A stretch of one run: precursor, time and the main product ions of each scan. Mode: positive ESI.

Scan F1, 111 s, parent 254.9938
[94.102, 5]  [175.037, 100]  [183.913, 5]  [213.923, 10]  [254.993, 41]

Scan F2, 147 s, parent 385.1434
[124.076, 13]  [180.102, 100]  [303.171, 32]

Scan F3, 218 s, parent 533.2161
[142.939, 100]  [413.267, 13]  [533.217, 20]

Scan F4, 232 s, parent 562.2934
[75.027, 68]  [92.053, 16]  [174.095, 12]  [319.243, 19]  [337.253, 33]  [411.290, 9]  [428.299, 100]  [429.301, 64]
[446.310, 25]  [482.347, 44]

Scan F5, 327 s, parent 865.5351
[80.948, 85]  [415.281, 2]  [437.264, 39]  [473.241, 100]

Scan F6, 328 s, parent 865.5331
[80.948, 80]  [437.264, 43]  [473.241, 100]

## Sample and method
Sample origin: Mus musculus
MS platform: Q Exactive
Preparation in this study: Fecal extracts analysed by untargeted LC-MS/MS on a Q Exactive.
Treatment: BSH active (BSH+)
Medium: high-fat diet
Material: feces
Dataset: BSH diet mouse fecal QE
